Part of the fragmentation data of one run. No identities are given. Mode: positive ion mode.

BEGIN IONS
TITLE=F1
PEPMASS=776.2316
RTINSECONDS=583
167.0596 90
223.0628 220
225.0424 98
254.0756 51
267.0008 74
281.0520 112
282.0510 104
285.0122 154
285.8146 67
297.0815 97
299.0612 377
300.0669 132
301.0630 52
303.0164 115
355.0688 999
356.0690 257
357.0701 126
359.0276 412
360.0288 214
361.0239 104
371.1000 259
372.1032 80
373.0817 153
415.0467 51
429.0925 161
431.0813 63
446.1254 57
651.4343 59
END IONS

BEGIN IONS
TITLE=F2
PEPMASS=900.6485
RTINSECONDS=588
115.0768 306
117.0897 532
157.1201 518
175.1309 752
233.1767 445
234.1767 253
244.1623 247
313.2003 295
340.7856 225
389.2556 245
390.2507 253
429.2811 257
445.2801 220
447.2928 696
448.2887 313
505.3337 762
506.3427 351
563.3841 828
621.4190 999
622.4262 379
679.4651 422
680.4536 337
737.4973 793
738.5109 457
795.5344 556
796.5441 335
853.5613 328
854.5952 225
END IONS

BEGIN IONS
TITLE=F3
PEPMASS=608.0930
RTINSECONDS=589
117.0936 201
244.1664 205
293.1775 420
313.1925 332
324.2059 213
331.2036 342
331.2335 223
353.2345 199
387.2346 340
389.2539 999
390.2550 350
400.8369 203
438.2946 225
438.7775 219
445.2834 197
447.2874 444
448.2944 285
450.3114 223
467.3025 240
505.3351 970
506.3255 217
525.3510 225
553.3510 219
554.3815 332
555.3694 213
563.3837 778
564.3654 301
605.4205 260
END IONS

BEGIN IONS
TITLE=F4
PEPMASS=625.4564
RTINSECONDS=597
351.9615 33
389.2498 39
393.9710 51
447.2944 58
477.9895 57
478.9920 36
540.0089 122
541.0086 66
558.0181 66
622.0304 999
623.0322 483
END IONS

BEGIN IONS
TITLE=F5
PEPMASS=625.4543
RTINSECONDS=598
389.2447 39
447.2895 37
455.9860 41
475.9962 39
477.9865 47
505.3339 40
540.0090 151
541.0096 60
558.0211 39
563.3715 42
622.0297 999
623.0321 455
END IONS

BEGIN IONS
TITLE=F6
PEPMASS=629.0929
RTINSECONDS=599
117.0951 82
125.0856 58
160.0221 54
184.8907 52
299.0595 57
313.2028 49
350.2033 51
355.0686 54
380.2477 50
389.2531 103
390.2380 47
409.2602 84
409.7743 90
437.2766 59
438.2864 103
447.2818 87
448.2960 78
467.3085 51
496.8277 49
505.3405 106
554.8642 74
562.3647 55
563.3791 90
583.3871 62
604.4071 56
621.4156 169
622.4400 88
629.0909 999
END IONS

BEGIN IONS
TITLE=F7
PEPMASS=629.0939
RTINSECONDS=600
147.9978 77
175.1332 73
184.8898 136
190.9102 82
331.2104 87
331.2391 76
332.2132 81
351.2238 85
369.8112 80
371.2450 184
379.7362 103
389.2499 146
429.7778 74
438.2911 253
445.2777 95
447.2986 284
448.3009 153
467.2932 88
480.1213 85
487.3259 157
505.3350 318
516.3450 82
525.8589 74
563.3826 195
583.8859 92
621.4240 259
622.4249 108
629.0952 999
END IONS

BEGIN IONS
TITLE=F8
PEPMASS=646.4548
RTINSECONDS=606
115.0768 145
117.0948 237
118.1055 149
175.1315 408
184.8864 203
233.1748 180
255.1545 176
313.1978 498
314.2035 221
331.2093 190
351.2370 162
366.8711 143
371.2354 456
380.2489 220
389.2524 444
409.2669 450
415.7433 170
429.2809 149
447.2976 999
467.3086 167
496.3359 282
505.3385 870
563.3727 708
564.3746 322
603.4047 252
621.4188 417
622.4334 169
623.4150 155
END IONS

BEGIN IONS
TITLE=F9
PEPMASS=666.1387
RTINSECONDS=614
115.0671 182
117.0931 207
134.0241 180
158.9849 192
177.1259 242
184.8925 250
284.8188 334
302.8210 197
329.2030 384
331.2180 229
379.7361 237
380.2413 185
389.2513 432
408.2661 190
409.2557 182
409.2795 193
438.2923 272
438.7916 242
447.2926 999
448.2962 217
458.3110 247
503.3166 229
505.3358 422
506.3357 252
516.3387 180
603.4153 239
621.4162 482
622.0339 460
END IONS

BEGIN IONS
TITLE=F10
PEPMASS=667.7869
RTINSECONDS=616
117.0899 100
140.0705 73
184.8903 57
216.9223 60
380.2442 67
389.2531 125
409.2723 56
409.7738 62
429.2871 78
438.2969 89
438.7899 60
445.2882 61
447.2921 140
450.9913 59
467.8158 120
468.3065 75
496.3272 78
503.3307 68
505.3278 115
525.3494 56
553.3771 73
554.3786 54
563.3829 92
604.4271 52
611.4136 51
621.4225 98
622.0427 69
667.7896 999
END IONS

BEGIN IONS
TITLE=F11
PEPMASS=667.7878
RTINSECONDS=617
175.1369 58
197.1172 62
284.8185 54
291.2194 126
313.1962 53
331.2075 108
351.2169 71
380.7505 58
389.2529 80
390.2560 86
409.2712 51
410.2630 55
438.2878 151
447.2919 224
467.3041 139
496.3363 110
496.8277 79
505.3357 70
524.8423 50
525.8586 66
545.3716 75
563.3762 191
564.3751 60
603.4008 79
621.4201 204
622.0268 161
622.4146 129
667.7897 999
END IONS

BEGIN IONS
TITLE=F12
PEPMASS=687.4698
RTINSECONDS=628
190.9030 93
191.9063 78
233.1764 91
255.1580 178
292.2200 105
313.2064 134
351.2295 256
371.2411 148
380.2571 92
380.7489 90
389.2527 218
390.2558 85
409.2679 230
438.2913 136
438.3558 78
438.7834 113
447.2922 281
467.3156 164
467.8152 88
505.3360 285
554.8649 151
563.3755 140
612.9146 93
621.4225 158
679.4543 256
680.4595 122
685.4358 113
687.4712 999
END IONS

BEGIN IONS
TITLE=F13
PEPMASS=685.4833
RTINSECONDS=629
117.0900 349
157.1239 264
175.1309 441
176.0674 263
215.1402 215
233.1775 245
342.7755 224
351.2255 283
380.2462 405
389.2498 621
390.2643 218
408.2624 280
409.2626 357
438.2902 411
438.7932 391
447.2927 999
467.3138 479
496.3337 676
496.8146 243
505.3304 677
506.3431 252
524.3615 218
553.3630 236
563.3795 851
611.4175 299
621.4160 594
679.4656 840
680.4729 289
END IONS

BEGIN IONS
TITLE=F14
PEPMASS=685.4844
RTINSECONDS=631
115.0797 357
117.0932 313
175.1338 459
233.1703 340
314.2042 269
331.2115 705
342.2233 417
380.2428 490
380.7548 307
389.2526 665
390.2572 250
409.2705 248
410.2764 321
437.7734 267
438.2878 267
438.7902 576
447.2930 926
448.2961 559
467.3103 352
505.3328 861
506.3280 436
554.3791 321
561.3661 384
563.3629 417
583.9001 450
621.4097 572
622.4353 428
679.4613 999
END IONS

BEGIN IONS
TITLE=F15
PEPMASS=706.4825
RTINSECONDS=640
157.1237 63
233.1731 63
331.2047 127
351.2230 103
380.2464 110
380.7512 88
389.2578 87
390.2516 73
409.7835 67
429.2905 60
438.7891 68
447.2930 205
466.2965 58
467.3130 101
495.2600 80
505.3346 108
525.3478 68
526.3582 61
563.3643 109
563.4011 78
564.3982 70
582.3727 61
583.3870 69
612.4090 63
621.4186 113
622.4291 79
679.4590 260
706.4850 999
END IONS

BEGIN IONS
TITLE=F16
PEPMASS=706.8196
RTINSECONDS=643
186.1238 66
190.9035 97
380.2557 69
389.2523 135
409.2733 65
438.2365 60
438.2899 111
439.2068 144
447.2859 110
467.7996 83
495.2665 853
496.2680 232
496.3278 146
505.3385 204
525.3548 62
551.3278 778
552.3380 71
554.3558 76
607.3907 878
608.3923 286
609.3931 71
612.4116 63
621.4268 66
663.4539 999
664.4604 137
679.4526 110
680.4600 74
706.8207 327
END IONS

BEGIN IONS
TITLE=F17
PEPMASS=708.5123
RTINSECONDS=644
322.2126 33
383.1428 103
439.2033 203
440.2083 57
495.2671 851
496.2669 292
496.3236 52
496.8270 37
551.3304 968
552.3319 456
553.3315 152
607.3949 999
608.3950 390
609.3989 114
621.4091 36
663.4530 668
664.4525 281
665.4593 81
698.6534 32
706.1439 212
706.4760 201
706.8094 132
END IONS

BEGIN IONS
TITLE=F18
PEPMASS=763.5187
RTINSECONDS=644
87.0394 64
101.0712 999
108.0863 70
117.0923 211
175.1335 188
210.0496 65
215.1409 75
233.1746 140
243.1541 88
313.2654 73
365.2545 76
371.2469 151
431.3004 72
467.3011 86
474.3118 72
477.5581 64
488.9785 65
505.3296 82
518.8377 80
549.3604 133
564.7151 66
597.3775 70
605.9156 91
621.4291 80
670.9535 87
706.8141 81
735.4645 63
747.0281 74
END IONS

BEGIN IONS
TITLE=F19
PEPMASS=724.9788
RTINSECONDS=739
582.0148 96
599.9277 31
602.0278 58
661.9495 34
663.9470 39
681.9591 99
683.9495 208
685.9479 65
701.9619 999
702.9659 178
703.9597 380
704.9614 55
711.9568 159
713.9586 44
724.9752 40
END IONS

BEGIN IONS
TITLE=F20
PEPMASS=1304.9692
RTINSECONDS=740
683.9529 183
685.9555 47
701.9612 999
702.9662 141
703.9593 365
704.9642 63
711.9575 108
713.9603 36
1304.9657 202
END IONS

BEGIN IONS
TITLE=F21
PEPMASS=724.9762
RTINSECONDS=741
562.0201 40
582.0159 96
602.0206 68
681.9514 113
683.9485 224
684.9542 43
685.9548 46
701.9618 999
702.9666 135
703.9595 447
711.9604 134
713.9490 41
724.9769 56
END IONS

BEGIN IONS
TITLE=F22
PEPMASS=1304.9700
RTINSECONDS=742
683.9526 208
685.9510 68
701.9619 999
702.9655 152
703.9606 425
704.9595 40
711.9586 112
713.9630 31
1304.9716 186
END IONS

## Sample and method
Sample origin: Mus musculus
Mass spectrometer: impact
Extract: methanol-water (1:1)
Health: healthy
Method: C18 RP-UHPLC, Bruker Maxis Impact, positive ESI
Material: caecum tissue
Data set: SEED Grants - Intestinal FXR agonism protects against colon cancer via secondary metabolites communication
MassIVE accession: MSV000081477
